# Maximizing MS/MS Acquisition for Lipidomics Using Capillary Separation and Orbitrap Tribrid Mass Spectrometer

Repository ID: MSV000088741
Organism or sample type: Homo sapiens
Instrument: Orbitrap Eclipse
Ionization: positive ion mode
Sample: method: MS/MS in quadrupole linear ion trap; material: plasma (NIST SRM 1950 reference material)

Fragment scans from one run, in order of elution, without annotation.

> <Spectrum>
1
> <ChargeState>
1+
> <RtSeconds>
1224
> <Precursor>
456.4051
|m/z|abundance|
|---|---|
|100.0641|8|
|142.1680|100|
|143.1310|44|
|174.1530|66|
|175.1490|34|
|283.2980|27|
|284.2740|52|
|345.1610|20|
|357.3810|17|
|401.2900|76|

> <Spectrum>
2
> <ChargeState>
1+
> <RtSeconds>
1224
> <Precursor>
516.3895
|m/z|abundance|
|---|---|
|74.0790|100|
|88.0530|2|
|102.0510|12|
|118.9891|2|
|387.2380|2|
|404.1281|4|
|443.2721|7|
|459.3290|2|
|460.2310|5|
|499.2790|4|

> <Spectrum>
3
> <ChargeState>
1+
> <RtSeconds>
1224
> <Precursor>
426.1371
|m/z|abundance|
|---|---|
|57.0021|18|
|88.1010|40|
|101.0750|25|
|123.0780|24|
|229.0300|100|
|271.0770|68|
|311.2080|18|
|326.3271|35|
|349.0740|22|
|355.9150|24|

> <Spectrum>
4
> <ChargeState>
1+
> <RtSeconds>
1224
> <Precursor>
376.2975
|m/z|abundance|
|---|---|
|81.0720|38|
|84.1060|29|
|95.1091|35|
|97.1360|30|
|123.1450|79|
|130.1340|100|
|201.9940|35|
|320.1950|78|
|340.2591|65|
|341.2150|69|

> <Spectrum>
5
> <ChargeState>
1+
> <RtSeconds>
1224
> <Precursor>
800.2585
|m/z|abundance|
|---|---|
|86.1110|4|
|123.1131|7|
|166.0021|4|
|184.0830|53|
|279.2650|5|
|569.7650|5|
|570.1710|11|
|584.2290|3|
|599.1140|8|
|628.0980|100|

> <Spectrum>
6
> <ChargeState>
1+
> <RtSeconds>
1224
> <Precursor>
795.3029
|m/z|abundance|
|---|---|
|84.0901|10|
|85.0150|41|
|100.0671|11|
|128.1270|100|
|183.8320|13|
|184.1641|12|
|239.2490|23|
|337.3690|9|
|489.7970|9|
|612.4531|9|

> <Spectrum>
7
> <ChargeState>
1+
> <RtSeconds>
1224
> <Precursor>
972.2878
|m/z|abundance|
|---|---|
|356.6600|100|
|384.8181|100|
|426.7460|50|
|440.7321|34|
|483.8841|42|
|514.8550|35|
|672.1250|47|
|714.1670|57|
|738.1921|36|
|756.1041|62|

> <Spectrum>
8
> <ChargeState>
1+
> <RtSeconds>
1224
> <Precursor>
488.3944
|m/z|abundance|
|---|---|
|74.0741|13|
|97.0720|7|
|119.0540|15|
|157.0421|12|
|327.2291|7|
|347.2820|12|
|375.1320|10|
|376.2180|48|
|431.3380|14|
|432.2791|100|

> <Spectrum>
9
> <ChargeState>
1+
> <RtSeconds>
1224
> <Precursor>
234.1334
|m/z|abundance|
|---|---|
|54.9770|13|
|56.9751|13|
|83.0220|15|
|89.1091|15|
|110.9940|58|
|122.1240|12|
|155.0170|62|
|173.0980|100|
|198.9620|12|
|217.1320|83|

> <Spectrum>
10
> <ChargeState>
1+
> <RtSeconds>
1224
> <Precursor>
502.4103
|m/z|abundance|
|---|---|
|59.9390|100|
|88.0201|42|
|89.0310|9|
|165.0050|8|
|308.3410|10|
|361.3010|12|
|389.2050|11|
|390.3690|7|
|446.2200|12|
|502.4110|38|

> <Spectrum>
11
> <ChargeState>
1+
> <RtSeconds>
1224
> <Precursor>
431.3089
|m/z|abundance|
|---|---|
|72.9991|11|
|91.0160|16|
|133.0111|11|
|148.9440|12|
|164.0220|18|
|164.9391|21|
|167.0000|14|
|319.0951|36|
|360.9741|42|
|375.2101|100|

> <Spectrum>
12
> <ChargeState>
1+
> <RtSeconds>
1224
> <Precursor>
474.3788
|m/z|abundance|
|---|---|
|81.0620|9|
|119.0230|32|
|305.0550|13|
|306.1810|14|
|360.2850|8|
|361.1451|26|
|362.1310|100|
|397.1910|9|
|417.1991|8|
|418.2480|40|

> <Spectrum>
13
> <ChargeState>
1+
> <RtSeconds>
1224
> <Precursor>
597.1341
|m/z|abundance|
|---|---|
|223.0240|16|
|225.0370|14|
|285.0421|16|
|299.1120|100|
|300.0180|38|
|301.0940|41|
|355.0951|36|
|356.1400|19|
|356.9311|25|
|357.2650|27|

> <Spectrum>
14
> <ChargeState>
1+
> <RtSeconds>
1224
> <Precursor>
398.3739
|m/z|abundance|
|---|---|
|56.9650|100|
|59.9940|97|
|71.0870|76|
|83.0791|68|
|85.0611|56|
|95.0671|69|
|97.0211|73|
|111.0400|85|
|303.3380|70|
|321.3640|72|

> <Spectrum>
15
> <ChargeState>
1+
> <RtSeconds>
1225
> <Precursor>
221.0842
|m/z|abundance|
|---|---|
|69.0150|9|
|72.9910|20|
|75.0160|9|
|91.0991|22|
|93.0070|13|
|95.1080|10|
|121.1010|8|
|149.0040|100|
|177.0660|9|
|209.0560|10|

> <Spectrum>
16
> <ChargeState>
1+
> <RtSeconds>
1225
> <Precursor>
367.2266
|m/z|abundance|
|---|---|
|56.9260|26|
|80.9170|8|
|95.1031|9|
|101.0510|13|
|111.0930|16|
|197.0970|100|
|255.1160|9|
|311.0590|19|
|339.2291|9|
|349.2370|20|

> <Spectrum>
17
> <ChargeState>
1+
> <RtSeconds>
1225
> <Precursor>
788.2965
|m/z|abundance|
|---|---|
|71.0070|5|
|81.0571|11|
|95.0920|7|
|97.0971|5|
|109.1470|5|
|141.0580|14|
|249.2610|5|
|267.2990|13|
|292.2881|5|
|310.3360|100|

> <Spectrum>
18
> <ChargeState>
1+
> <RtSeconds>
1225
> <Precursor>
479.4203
|m/z|abundance|
|---|---|
|55.0160|1|
|88.0421|17|
|89.0310|3|
|142.0760|100|
|143.0320|34|
|339.2801|2|

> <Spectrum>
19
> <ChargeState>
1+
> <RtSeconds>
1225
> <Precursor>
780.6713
|m/z|abundance|
|---|---|
|83.0960|11|
|97.0260|12|
|184.0750|100|
|303.3370|11|
|304.3520|14|
|321.3380|17|
|322.3521|25|
|323.2820|10|
|339.3790|63|
|340.3350|28|

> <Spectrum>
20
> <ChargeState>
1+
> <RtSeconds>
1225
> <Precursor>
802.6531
|m/z|abundance|
|---|---|
|184.1270|100|
|283.1261|6|
|360.2211|8|
|383.4030|9|
|384.3571|9|
|406.3290|10|
|414.2511|6|
|465.3340|41|
|466.4010|77|
|467.3760|96|

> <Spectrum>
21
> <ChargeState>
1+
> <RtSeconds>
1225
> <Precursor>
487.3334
|m/z|abundance|
|---|---|
|97.1191|5|
|111.0630|4|
|129.0971|1|
|139.0360|5|
|157.1160|10|
|319.1551|4|
|346.4010|11|
|362.2730|3|
|375.2510|43|
|431.2940|100|

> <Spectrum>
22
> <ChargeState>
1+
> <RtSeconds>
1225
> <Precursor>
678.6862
|m/z|abundance|
|---|---|
|97.0660|17|
|304.3100|25|
|305.3391|19|
|321.3500|15|
|322.3510|31|
|323.3401|29|
|338.3110|37|
|339.3510|100|
|340.3660|97|
|341.4011|41|

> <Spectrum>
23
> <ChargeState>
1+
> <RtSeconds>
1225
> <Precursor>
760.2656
|m/z|abundance|
|---|---|
|85.0470|3|
|95.1330|5|
|100.0790|3|
|109.1100|3|
|128.0611|7|
|184.0350|24|
|239.2260|100|
|239.7420|3|
|282.2111|20|
|298.9830|6|

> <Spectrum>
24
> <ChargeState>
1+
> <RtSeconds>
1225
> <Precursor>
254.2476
|m/z|abundance|
|---|---|
|54.9611|53|
|57.0140|66|
|69.0151|100|
|71.0210|33|
|81.0611|30|
|83.0611|89|
|95.1040|37|
|97.0910|85|
|100.0591|30|
|111.1100|42|

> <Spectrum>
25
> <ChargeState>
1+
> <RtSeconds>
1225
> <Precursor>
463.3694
|m/z|abundance|
|---|---|
|125.1020|10|
|159.0780|35|
|160.0460|30|
|161.0580|41|
|359.0280|13|
|360.0100|34|
|384.3270|28|
|385.3620|23|
|386.3791|100|
|407.2770|10|

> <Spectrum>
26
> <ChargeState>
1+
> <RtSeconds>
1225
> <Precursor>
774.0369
|m/z|abundance|
|---|---|
|80.9980|18|
|95.0820|23|
|184.0320|38|
|225.2110|21|
|296.2030|27|
|310.2530|100|
|382.7281|27|
|508.9490|38|
|512.7601|18|
|604.0450|19|

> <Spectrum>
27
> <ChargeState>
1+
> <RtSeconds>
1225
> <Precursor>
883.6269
|m/z|abundance|
|---|---|
|184.0590|10|
|315.1210|5|
|341.2501|7|
|441.3620|100|
|442.3470|53|
|443.3030|20|
|465.2090|17|
|466.4230|15|
|467.2040|17|
|467.5311|14|

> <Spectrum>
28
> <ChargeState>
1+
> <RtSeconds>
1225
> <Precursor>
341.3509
|m/z|abundance|
|---|---|
|56.9660|19|
|69.0350|13|
|71.0520|20|
|82.9940|13|
|91.0380|16|
|97.0981|15|
|98.0841|13|
|99.0171|60|
|324.2990|13|
|341.3510|100|

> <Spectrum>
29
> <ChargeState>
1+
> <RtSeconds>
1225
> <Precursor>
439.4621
|m/z|abundance|
|---|---|
|56.9270|3|
|68.9741|2|
|102.1220|100|
|133.0451|2|
|271.0800|7|
|327.3110|5|
|369.8330|2|
|379.2210|5|
|383.2780|16|
|421.3330|2|

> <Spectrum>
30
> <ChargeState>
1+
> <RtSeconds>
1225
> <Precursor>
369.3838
|m/z|abundance|
|---|---|
|57.0490|6|
|72.9670|10|
|90.9891|7|
|149.0110|100|
|167.0211|73|
|225.0220|8|
|280.8801|8|
|281.2190|11|
|299.0200|98|
|327.0731|22|

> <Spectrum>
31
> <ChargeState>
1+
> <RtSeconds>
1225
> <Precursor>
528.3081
|m/z|abundance|
|---|---|
|61.9880|2|
|71.0090|2|
|85.0291|2|
|85.9850|2|
|104.1040|11|
|184.0620|12|
|286.3130|100|
|286.8950|2|
|451.2850|1|
|510.3730|3|

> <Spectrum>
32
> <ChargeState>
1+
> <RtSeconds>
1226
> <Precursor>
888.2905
|m/z|abundance|
|---|---|
|81.0851|15|
|95.0960|26|
|97.0850|18|
|109.0581|21|
|111.1220|8|
|123.1661|11|
|137.1100|5|
|151.0280|6|
|249.2381|12|
|310.3021|100|

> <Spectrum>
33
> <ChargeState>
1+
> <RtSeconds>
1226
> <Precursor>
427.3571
|m/z|abundance|
|---|---|
|56.9261|31|
|69.0830|25|
|149.0771|32|
|165.0360|58|
|166.0750|37|
|167.0560|71|
|203.1080|62|
|204.1021|60|
|205.1630|49|
|359.0210|100|

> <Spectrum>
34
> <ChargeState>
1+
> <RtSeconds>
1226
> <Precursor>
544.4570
|m/z|abundance|
|---|---|
|85.0480|9|
|102.1110|100|
|184.0800|16|
|286.2810|13|
|291.1650|6|
|347.1990|32|
|403.2650|11|
|441.3771|6|
|489.3970|5|
|528.3591|4|

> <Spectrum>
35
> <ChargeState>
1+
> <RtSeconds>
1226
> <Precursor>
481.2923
|m/z|abundance|
|---|---|
|89.0150|40|
|104.1401|100|
|133.1540|51|
|142.0381|60|
|143.0060|39|
|144.0630|32|
|184.0820|42|
|341.1870|56|
|422.2610|70|
|422.6710|36|

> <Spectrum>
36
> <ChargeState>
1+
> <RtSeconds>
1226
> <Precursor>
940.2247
|m/z|abundance|
|---|---|
|356.7080|36|
|384.7130|37|
|412.7440|100|
|454.7540|60|
|469.7810|31|
|496.9141|45|
|511.6940|46|
|525.8960|36|
|538.8981|73|
|620.8750|85|

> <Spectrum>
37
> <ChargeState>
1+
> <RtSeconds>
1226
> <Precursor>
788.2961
|m/z|abundance|
|---|---|
|81.0530|16|
|95.1220|9|
|109.1131|8|
|123.1610|8|
|141.1190|14|
|184.1010|9|
|267.2981|13|
|268.2420|11|
|310.3481|58|
|311.2910|100|

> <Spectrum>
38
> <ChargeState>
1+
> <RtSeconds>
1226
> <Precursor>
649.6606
|m/z|abundance|
|---|---|
|86.0721|3|
|97.1170|4|
|184.1071|100|
|303.2910|5|
|312.3710|52|
|313.3330|57|
|321.2730|6|
|322.2810|6|
|338.4200|20|
|339.3520|20|

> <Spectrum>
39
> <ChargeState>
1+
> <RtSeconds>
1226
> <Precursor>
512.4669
|m/z|abundance|
|---|---|
|60.0211|2|
|85.0071|14|
|86.0640|2|
|345.2071|3|
|401.1971|21|
|454.4640|4|
|456.8071|1|
|457.3160|100|

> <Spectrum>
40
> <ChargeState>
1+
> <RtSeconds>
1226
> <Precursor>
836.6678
|m/z|abundance|
|---|---|
|86.1140|2|
|184.1000|6|
|275.1221|3|
|331.0660|7|
|386.7631|2|
|387.2570|70|
|443.3070|100|
|446.2530|2|
|499.3980|51|
|836.6790|3|

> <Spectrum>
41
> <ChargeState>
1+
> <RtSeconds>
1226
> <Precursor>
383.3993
|m/z|abundance|
|---|---|
|70.9511|9|
|123.1460|96|
|137.1440|44|
|151.1340|19|
|165.1171|10|
|179.2021|7|
|193.2491|7|
|249.3080|27|
|267.3260|100|
|285.3571|21|

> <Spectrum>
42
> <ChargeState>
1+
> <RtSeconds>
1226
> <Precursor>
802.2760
|m/z|abundance|
|---|---|
|81.0591|5|
|95.1181|8|
|109.1230|8|
|184.0260|12|
|263.2430|100|
|281.2751|67|
|306.2291|6|
|383.4141|6|
|405.3510|7|
|465.3680|73|

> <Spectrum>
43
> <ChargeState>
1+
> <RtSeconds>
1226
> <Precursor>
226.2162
|m/z|abundance|
|---|---|
|54.9310|69|
|56.9791|43|
|69.0431|100|
|81.0520|40|
|83.0061|64|
|84.9451|36|
|97.0660|75|
|107.0700|90|
|111.0780|35|
|120.0480|75|

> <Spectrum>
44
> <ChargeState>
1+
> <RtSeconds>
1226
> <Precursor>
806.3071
|m/z|abundance|
|---|---|
|81.0820|45|
|82.0290|9|
|83.0991|8|
|123.0220|9|
|166.1281|15|
|167.1150|8|
|184.0050|100|
|185.1610|19|
|490.0180|35|
|490.9700|10|

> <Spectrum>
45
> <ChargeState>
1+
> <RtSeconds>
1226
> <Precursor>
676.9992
|m/z|abundance|
|---|---|
|128.1320|6|
|139.1730|4|
|142.1891|4|
|149.1651|8|
|163.1770|5|
|304.3370|21|
|321.3490|34|
|322.3270|34|
|338.3780|98|
|339.3200|100|

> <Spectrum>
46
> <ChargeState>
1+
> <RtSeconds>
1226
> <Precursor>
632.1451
|m/z|abundance|
|---|---|
|68.9850|38|
|73.9780|8|
|104.1211|6|
|128.0661|10|
|154.0370|8|
|172.1020|7|
|183.9520|6|
|490.0680|100|
|533.9870|25|
|588.3530|4|

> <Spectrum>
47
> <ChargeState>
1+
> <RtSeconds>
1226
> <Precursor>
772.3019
|m/z|abundance|
|---|---|
|69.0001|15|
|83.0971|15|
|85.0820|7|
|97.0741|14|
|111.1380|9|
|184.0311|24|
|268.2220|22|
|294.2760|18|
|490.0820|100|
|534.0960|31|

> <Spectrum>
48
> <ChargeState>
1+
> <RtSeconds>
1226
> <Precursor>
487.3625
|m/z|abundance|
|---|---|
|69.0020|1|
|88.0510|4|
|97.0980|4|
|111.1160|3|
|139.1170|4|
|157.0240|6|
|319.1720|4|
|346.3590|10|
|375.2071|31|
|431.2990|100|

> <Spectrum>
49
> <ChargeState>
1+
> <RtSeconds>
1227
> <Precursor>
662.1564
|m/z|abundance|
|---|---|
|66.9501|26|
|81.0291|90|
|123.1430|63|
|166.1360|27|
|184.0670|100|
|201.9991|16|
|495.8610|12|
|510.8050|16|
|537.9090|14|
|619.9321|12|

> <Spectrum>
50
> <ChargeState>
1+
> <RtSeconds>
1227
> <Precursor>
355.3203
|m/z|abundance|
|---|---|
|56.9610|43|
|66.9861|50|
|73.0500|45|
|85.0480|43|
|91.0760|39|
|95.0370|28|
|113.0801|29|
|283.2880|100|
|286.0480|59|
|339.3890|57|

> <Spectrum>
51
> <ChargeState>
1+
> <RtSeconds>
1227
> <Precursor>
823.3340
|m/z|abundance|
|---|---|
|81.1070|20|
|123.1270|12|
|166.1711|11|
|184.0590|100|
|340.3021|16|
|489.9780|21|
|623.4690|7|
|640.6170|12|
|661.0030|5|
|703.6241|10|

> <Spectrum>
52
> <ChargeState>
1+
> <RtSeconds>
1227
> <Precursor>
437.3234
|m/z|abundance|
|---|---|
|56.9820|7|
|68.9400|6|
|71.0480|6|
|85.0140|6|
|95.1300|6|
|97.1330|6|
|100.0940|58|
|325.2130|7|
|377.3720|51|
|381.2540|100|

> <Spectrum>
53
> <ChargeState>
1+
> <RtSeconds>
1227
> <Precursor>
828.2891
|m/z|abundance|
|---|---|
|184.0260|6|
|571.0700|5|
|598.7910|6|
|599.2770|5|
|611.9210|6|
|627.3400|6|
|684.0801|40|
|685.0970|100|
|685.6420|4|
|811.3800|6|

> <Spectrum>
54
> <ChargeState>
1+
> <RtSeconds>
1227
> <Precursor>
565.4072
|m/z|abundance|
|---|---|
|83.0350|4|
|109.0421|4|
|123.1420|4|
|129.0441|6|
|197.1550|5|
|353.3790|20|
|409.2191|40|
|424.3981|6|
|453.2030|5|
|509.3720|100|

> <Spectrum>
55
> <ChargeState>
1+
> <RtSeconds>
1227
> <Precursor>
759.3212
|m/z|abundance|
|---|---|
|149.0990|4|
|184.1470|60|
|185.0680|10|
|286.3010|100|
|298.9991|8|
|300.0270|9|
|359.0240|6|
|359.9641|4|
|422.3070|17|
|742.3160|6|

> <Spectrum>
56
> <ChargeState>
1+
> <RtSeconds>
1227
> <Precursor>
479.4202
|m/z|abundance|
|---|---|
|87.9520|20|
|89.0660|8|
|95.0650|4|
|142.0721|100|
|143.0390|72|
|144.0930|29|
|340.2830|6|
|365.3290|6|
|407.2740|3|
|421.3260|66|

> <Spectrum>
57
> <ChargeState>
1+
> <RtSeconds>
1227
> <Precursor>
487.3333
|m/z|abundance|
|---|---|
|74.0540|9|
|88.0670|3|
|97.0141|5|
|119.0150|9|
|158.0110|4|
|338.2771|3|
|375.1500|8|
|376.2390|28|
|431.3441|22|
|432.3571|100|

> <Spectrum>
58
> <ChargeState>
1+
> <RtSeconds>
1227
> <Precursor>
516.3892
|m/z|abundance|
|---|---|
|74.0470|100|
|75.0280|12|
|84.9961|4|
|221.0750|6|
|225.0591|5|
|239.0640|6|
|405.2810|4|
|444.3700|4|
|461.1980|7|
|499.3450|4|

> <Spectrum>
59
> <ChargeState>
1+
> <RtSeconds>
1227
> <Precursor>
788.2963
|m/z|abundance|
|---|---|
|83.0350|17|
|97.0800|21|
|184.0700|29|
|268.2661|40|
|294.2510|36|
|312.2661|16|
|490.0660|100|
|533.9840|47|
|728.3540|11|
|772.3890|47|

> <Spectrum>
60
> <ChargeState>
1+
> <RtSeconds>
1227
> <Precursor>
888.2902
|m/z|abundance|
|---|---|
|83.0371|28|
|95.1310|11|
|97.0860|24|
|268.1810|38|
|294.0930|14|
|311.3590|28|
|312.1741|19|
|589.9020|100|
|634.0230|28|
|872.3050|35|

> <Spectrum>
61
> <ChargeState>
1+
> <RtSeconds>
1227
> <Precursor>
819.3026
|m/z|abundance|
|---|---|
|80.9880|4|
|95.0520|6|
|109.0920|4|
|184.0390|24|
|197.1611|5|
|251.3180|7|
|263.2831|79|
|281.3080|100|
|306.2720|7|
|784.2271|18|

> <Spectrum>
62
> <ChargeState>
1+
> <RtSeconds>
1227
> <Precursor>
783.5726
|m/z|abundance|
|---|---|
|184.0661|69|
|299.2310|29|
|312.1990|33|
|339.3371|15|
|340.3120|15|
|368.4350|83|
|466.4880|100|
|523.3931|16|
|594.5190|84|
|650.6290|34|

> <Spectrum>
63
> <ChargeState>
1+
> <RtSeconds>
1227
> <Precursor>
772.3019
|m/z|abundance|
|---|---|
|69.0370|19|
|83.0961|21|
|184.0541|21|
|268.3340|21|
|269.2971|30|
|294.2001|17|
|295.2680|24|
|490.0590|100|
|491.0460|63|
|533.9221|27|

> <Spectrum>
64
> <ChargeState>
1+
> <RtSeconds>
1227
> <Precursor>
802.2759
|m/z|abundance|
|---|---|
|81.0880|11|
|95.0730|12|
|184.0720|16|
|263.2690|74|
|264.1480|100|
|281.2191|57|
|282.2231|93|
|465.2950|51|
|465.8781|8|
|466.3750|49|

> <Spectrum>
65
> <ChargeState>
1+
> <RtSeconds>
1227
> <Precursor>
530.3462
|m/z|abundance|
|---|---|
|88.0751|100|
|157.0420|9|
|167.0500|18|
|184.0250|36|
|184.9590|15|
|187.0360|9|
|199.0110|8|
|203.0060|18|
|217.0361|86|
|512.3760|11|

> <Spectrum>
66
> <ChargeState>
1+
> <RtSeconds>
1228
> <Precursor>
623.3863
|m/z|abundance|
|---|---|
|343.1450|2|
|398.7900|1|
|399.2300|14|
|454.7480|2|
|455.2231|63|
|511.3440|100|
|567.4130|37|

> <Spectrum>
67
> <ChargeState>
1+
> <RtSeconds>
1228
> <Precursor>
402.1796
|m/z|abundance|
|---|---|
|99.0281|100|
|100.0201|43|
|222.1010|51|
|225.0900|51|
|226.0110|80|
|239.1270|37|
|240.0940|47|
|291.1111|39|
|296.1420|76|
|347.1040|40|

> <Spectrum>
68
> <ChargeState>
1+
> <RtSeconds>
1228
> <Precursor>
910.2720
|m/z|abundance|
|---|---|
|354.7330|100|
|382.6731|82|
|396.9170|21|
|424.8820|68|
|466.9320|52|
|481.9030|21|
|508.7980|25|
|512.8721|28|
|652.0480|39|
|694.0831|27|

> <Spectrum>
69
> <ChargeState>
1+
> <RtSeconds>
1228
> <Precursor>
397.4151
|m/z|abundance|
|---|---|
|56.9670|53|
|59.9081|100|
|71.0770|40|
|80.9980|28|
|85.0820|41|
|95.0590|43|
|97.0750|28|
|119.1010|26|
|329.2751|26|
|338.3401|41|

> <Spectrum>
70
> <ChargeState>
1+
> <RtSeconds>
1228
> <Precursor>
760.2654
|m/z|abundance|
|---|---|
|85.0600|2|
|95.0460|5|
|100.1170|3|
|184.0530|8|
|238.1911|2|
|239.2380|80|
|240.1790|100|
|240.7711|2|
|282.2711|9|
|283.2260|20|

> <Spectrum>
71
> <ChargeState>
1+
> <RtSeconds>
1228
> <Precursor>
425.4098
|m/z|abundance|
|---|---|
|56.9920|5|
|68.9491|5|
|71.0320|4|
|81.0650|4|
|88.0620|100|
|95.0300|5|
|97.0820|4|
|203.1671|9|
|313.2490|16|
|369.1360|4|

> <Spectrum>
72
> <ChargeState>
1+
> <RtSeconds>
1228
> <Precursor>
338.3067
|m/z|abundance|
|---|---|
|56.0240|8|
|72.8820|24|
|81.8800|49|
|82.9010|14|
|83.8680|100|
|85.8820|32|
|86.8660|25|
|247.3090|10|
|268.3290|7|
|321.3400|60|

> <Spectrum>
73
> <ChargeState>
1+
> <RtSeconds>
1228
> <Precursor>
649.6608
|m/z|abundance|
|---|---|
|86.0830|2|
|87.1190|1|
|124.9770|2|
|184.0461|100|
|185.0730|17|
|312.3351|4|
|313.2890|8|
|314.3660|4|
|339.2680|2|
|551.8701|2|

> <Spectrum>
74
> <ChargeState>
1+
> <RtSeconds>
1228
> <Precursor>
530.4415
|m/z|abundance|
|---|---|
|88.0480|100|
|89.0920|26|
|104.1171|23|
|166.9001|20|
|184.0650|22|
|184.9850|13|
|202.9991|17|
|217.0360|71|
|217.9860|28|
|513.4811|13|

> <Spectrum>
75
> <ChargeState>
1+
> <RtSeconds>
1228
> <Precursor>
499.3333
|m/z|abundance|
|---|---|
|102.1380|20|
|159.0410|13|
|277.1000|12|
|333.0781|28|
|360.3581|35|
|381.3411|13|
|388.1501|20|
|389.2291|100|
|444.2541|13|
|445.2690|76|

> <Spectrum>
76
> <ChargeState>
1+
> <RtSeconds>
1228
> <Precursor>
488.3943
|m/z|abundance|
|---|---|
|377.2260|11|
|432.7531|1|
|433.2670|100|

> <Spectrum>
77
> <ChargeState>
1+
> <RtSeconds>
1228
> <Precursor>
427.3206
|m/z|abundance|
|---|---|
|57.0230|10|
|69.0510|5|
|71.0571|15|
|97.0970|4|
|121.1291|13|
|139.1530|28|
|149.0820|5|
|165.0410|19|
|185.0930|27|
|203.1550|100|

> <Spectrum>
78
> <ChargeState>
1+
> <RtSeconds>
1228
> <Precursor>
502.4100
|m/z|abundance|
|---|---|
|59.9850|39|
|60.9520|16|
|88.0850|15|
|149.0680|16|
|299.1541|16|
|335.0161|18|
|337.1300|13|
|363.2111|31|
|391.1820|100|
|447.3440|48|

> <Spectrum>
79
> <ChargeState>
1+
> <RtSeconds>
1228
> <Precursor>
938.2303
|m/z|abundance|
|---|---|
|411.9620|60|
|453.8521|54|
|468.9250|67|
|495.7751|85|
|509.8290|50|
|510.7831|100|
|524.9600|42|
|537.7531|70|
|538.0710|100|
|619.9330|88|

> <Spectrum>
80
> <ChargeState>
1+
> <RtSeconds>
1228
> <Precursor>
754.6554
|m/z|abundance|
|---|---|
|86.0240|5|
|101.9880|3|
|184.0201|100|
|184.9671|13|
|186.0271|3|
|312.3090|79|
|417.3241|4|
|486.3220|3|
|520.7180|3|
|610.3250|4|

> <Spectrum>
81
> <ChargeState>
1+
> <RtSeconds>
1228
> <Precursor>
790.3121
|m/z|abundance|
|---|---|
|97.1330|24|
|268.2430|23|
|269.2870|38|
|295.3441|40|
|489.9970|100|
|491.1030|88|
|533.8510|31|
|534.3101|30|
|534.9930|57|
|773.3790|63|

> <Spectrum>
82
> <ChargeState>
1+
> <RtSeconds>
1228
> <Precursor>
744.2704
|m/z|abundance|
|---|---|
|68.9400|16|
|83.0011|18|
|97.0810|17|
|111.1190|10|
|184.0871|7|
|240.2570|21|
|266.2281|12|
|490.0681|100|
|534.0001|31|
|700.2921|5|

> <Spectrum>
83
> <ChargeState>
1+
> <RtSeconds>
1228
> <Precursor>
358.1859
|m/z|abundance|
|---|---|
|57.0510|19|
|71.0400|10|
|73.0171|11|
|81.0690|12|
|99.0291|100|
|99.9921|34|
|123.1260|10|
|149.1440|9|
|270.0910|13|
|341.2910|18|

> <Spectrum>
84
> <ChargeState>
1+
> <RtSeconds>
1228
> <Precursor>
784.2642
|m/z|abundance|
|---|---|
|81.0521|3|
|95.0660|4|
|109.1001|7|
|184.0571|19|
|251.2100|5|
|263.2900|100|
|306.2661|5|
|369.3101|3|
|467.4010|5|
|595.4850|4|

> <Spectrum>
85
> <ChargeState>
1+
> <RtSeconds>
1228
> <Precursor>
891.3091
|m/z|abundance|
|---|---|
|97.0000|28|
|269.2810|22|
|294.2980|39|
|295.2640|100|
|354.1140|36|
|381.6530|24|
|589.9380|90|
|591.0240|42|
|693.1450|24|
|873.3051|23|

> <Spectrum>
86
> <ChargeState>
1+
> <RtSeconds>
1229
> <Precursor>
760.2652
|m/z|abundance|
|---|---|
|97.1081|19|
|184.0271|17|
|239.2401|44|
|240.2930|100|
|241.2620|43|
|283.2350|12|
|284.1210|18|
|490.0680|84|
|533.9420|29|
|744.3500|34|

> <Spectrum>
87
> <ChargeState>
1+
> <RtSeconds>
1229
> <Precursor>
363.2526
|m/z|abundance|
|---|---|
|56.9370|44|
|80.9911|6|
|95.0950|5|
|121.0120|5|
|123.0690|9|
|148.9861|100|
|202.0120|9|
|250.9590|30|
|307.2350|20|
|345.2350|10|

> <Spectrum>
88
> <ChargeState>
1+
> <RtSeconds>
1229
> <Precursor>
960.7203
|m/z|abundance|
|---|---|
|329.2560|5|
|347.2480|3|
|399.1910|8|
|419.1910|3|
|455.1331|49|
|511.3040|100|
|511.7701|7|
|567.3450|62|
|623.3470|33|
|757.6700|2|

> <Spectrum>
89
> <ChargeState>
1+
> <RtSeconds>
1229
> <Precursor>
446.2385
|m/z|abundance|
|---|---|
|73.0560|16|
|91.0140|13|
|99.0721|100|
|149.0271|13|
|203.1001|16|
|204.2090|12|
|358.9380|18|
|360.0410|48|
|386.3151|15|
|418.4750|13|

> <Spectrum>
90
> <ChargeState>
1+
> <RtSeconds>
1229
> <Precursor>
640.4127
|m/z|abundance|
|---|---|
|443.3260|6|
|455.2910|30|
|472.3040|6|
|499.3500|7|
|511.2780|100|
|567.3600|62|
|567.8670|9|
|584.3360|5|
|622.1641|8|
|623.3781|30|

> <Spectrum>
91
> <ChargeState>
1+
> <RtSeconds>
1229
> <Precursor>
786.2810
|m/z|abundance|
|---|---|
|81.0220|11|
|95.0960|15|
|97.0240|19|
|109.0910|11|
|121.0810|10|
|184.0650|100|
|264.2151|15|
|265.2361|64|
|290.2761|13|
|308.3831|24|

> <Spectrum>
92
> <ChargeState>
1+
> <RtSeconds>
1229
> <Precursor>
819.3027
|m/z|abundance|
|---|---|
|123.0701|24|
|184.0161|82|
|263.1220|24|
|264.2280|52|
|281.2010|35|
|282.2731|43|
|368.2430|91|
|637.5270|100|
|761.2241|27|
|761.5300|39|

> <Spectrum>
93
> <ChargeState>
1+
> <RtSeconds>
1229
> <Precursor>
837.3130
|m/z|abundance|
|---|---|
|81.0491|32|
|94.9481|45|
|184.1710|64|
|251.1891|33|
|263.2320|100|
|281.1750|29|
|386.9101|36|
|387.4040|38|
|419.3681|29|
|654.7630|35|

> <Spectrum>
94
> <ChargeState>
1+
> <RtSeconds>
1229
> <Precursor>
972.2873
|m/z|abundance|
|---|---|
|358.7500|100|
|384.7141|64|
|385.4451|65|
|427.9131|60|
|429.0280|87|
|443.7851|60|
|470.9171|83|
|512.7910|97|
|698.4960|68|
|758.1160|67|

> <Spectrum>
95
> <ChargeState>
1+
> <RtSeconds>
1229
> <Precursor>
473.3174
|m/z|abundance|
|---|---|
|56.9330|3|
|81.0050|3|
|123.0930|8|
|164.8691|4|
|202.0280|5|
|249.1370|3|
|305.0980|17|
|361.1750|100|
|417.2350|51|
|455.2270|5|

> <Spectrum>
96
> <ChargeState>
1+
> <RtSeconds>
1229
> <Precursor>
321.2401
|m/z|abundance|
|---|---|
|54.9341|41|
|57.0181|55|
|67.0240|37|
|69.0551|95|
|81.1060|72|
|83.1141|100|
|95.1131|93|
|109.0831|59|
|135.1051|41|
|303.3181|75|

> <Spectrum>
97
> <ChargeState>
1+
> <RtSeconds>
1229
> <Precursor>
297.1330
|m/z|abundance|
|---|---|
|54.8980|30|
|56.9480|44|
|69.0200|34|
|72.9720|26|
|81.0280|27|
|83.0840|27|
|133.0530|22|
|225.0340|45|
|227.1190|100|
|283.0000|29|

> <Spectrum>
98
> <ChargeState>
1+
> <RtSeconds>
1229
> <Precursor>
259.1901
|m/z|abundance|
|---|---|
|57.0311|52|
|81.0530|47|
|95.1070|53|
|99.0351|47|
|111.0321|66|
|122.9850|72|
|135.1250|61|
|149.0390|100|
|175.0731|49|
|217.0591|66|

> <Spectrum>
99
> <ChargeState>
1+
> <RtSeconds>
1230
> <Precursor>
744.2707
|m/z|abundance|
|---|---|
|68.9660|6|
|83.0930|8|
|184.0410|100|
|240.1840|7|
|241.2251|6|
|267.2570|4|
|490.0690|26|
|491.0310|17|
|533.8530|5|
|701.2900|4|

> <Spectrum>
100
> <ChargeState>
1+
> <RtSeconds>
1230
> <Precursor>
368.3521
|m/z|abundance|
|---|---|
|54.9880|28|
|56.9761|57|
|71.0321|47|
|72.9710|100|
|85.0630|42|
|100.9911|23|
|102.0440|23|
|198.0280|15|
|268.3091|18|
|311.3360|52|
